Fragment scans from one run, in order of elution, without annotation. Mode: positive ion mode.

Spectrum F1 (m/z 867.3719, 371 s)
(453.1682) 100 | (454.1703) 27 | (455.1666) 10 | (456.1689) 3

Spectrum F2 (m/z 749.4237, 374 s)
(119.0849) 8 | (135.0814) 4 | (184.0725) 6 | (335.2185) 15 | (415.2126) 8 | (416.2136) 5 | (437.1940) 100 | (438.1969) 22 | (439.1957) 5 | (605.5540) 7

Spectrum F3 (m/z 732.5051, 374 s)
(136.0747) 11 | (184.0745) 17 | (282.2819) 6 | (300.2915) 11 | (316.3211) 100 | (317.3226) 29 | (318.2997) 97 | (319.3025) 33 | (437.1976) 20 | (438.1934) 8

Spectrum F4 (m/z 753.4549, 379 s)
(221.0929) 4 | (335.2189) 7 | (337.2333) 9 | (337.2658) 4 | (339.2502) 22 | (350.2919) 4 | (437.1943) 100 | (438.1970) 23 | (438.2543) 6 | (439.2009) 4

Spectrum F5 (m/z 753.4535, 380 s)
(179.9812) 7 | (184.0980) 7 | (282.3349) 7 | (335.2138) 11 | (337.2379) 18 | (339.2603) 12 | (340.2546) 9 | (401.9544) 7 | (437.1945) 100 | (438.2035) 16

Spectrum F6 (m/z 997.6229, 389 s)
(104.1073) 6 | (176.1325) 5 | (184.0737) 50 | (502.3316) 6 | (520.3407) 100 | (521.3466) 39 | (522.3431) 9 | (523.3477) 6 | (542.3218) 19 | (567.3214) 4

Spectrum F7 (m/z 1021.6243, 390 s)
(184.0738) 36 | (185.0775) 8 | (520.3410) 100 | (521.3447) 30 | (522.3462) 9 | (542.3257) 35 | (543.3245) 9 | (544.3328) 16 | (545.3403) 11 | (548.2706) 6

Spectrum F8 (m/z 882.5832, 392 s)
(86.0960) 9 | (104.1085) 11 | (204.0861) 10 | (483.2519) 15 | (507.2475) 26 | (520.3326) 8 | (542.3192) 20 | (566.3204) 100 | (567.3235) 29 | (568.3299) 10

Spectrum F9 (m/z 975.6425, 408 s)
(104.1047) 14 | (184.0738) 34 | (496.3393) 100 | (497.3401) 51 | (518.3178) 12 | (519.3167) 14 | (522.3521) 40 | (523.3611) 23 | (524.3591) 13 | (544.3424) 18

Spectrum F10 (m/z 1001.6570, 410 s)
(184.0735) 34 | (339.2892) 15 | (480.3113) 9 | (496.3561) 3 | (518.3251) 9 | (520.3265) 3 | (522.3561) 100 | (523.3611) 24 | (524.3614) 11 | (544.3365) 13

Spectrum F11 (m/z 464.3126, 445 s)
(127.0366) 100 | (135.0524) 51 | (146.0800) 55 | (167.0817) 48 | (186.0883) 58 | (208.1412) 48 | (237.1426) 57 | (263.1980) 57 | (372.3377) 53 | (419.3592) 64

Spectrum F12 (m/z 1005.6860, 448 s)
(104.1043) 8 | (184.0737) 9 | (482.3246) 10 | (506.3692) 4 | (524.3719) 100 | (525.3723) 32 | (526.2848) 7 | (526.3707) 6 | (548.3481) 4 | (835.6426) 4

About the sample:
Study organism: Homo sapiens
Acquired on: maXis
Sample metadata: food sample: FF13; material: fermented food
Title: CF Sputum vs. Food
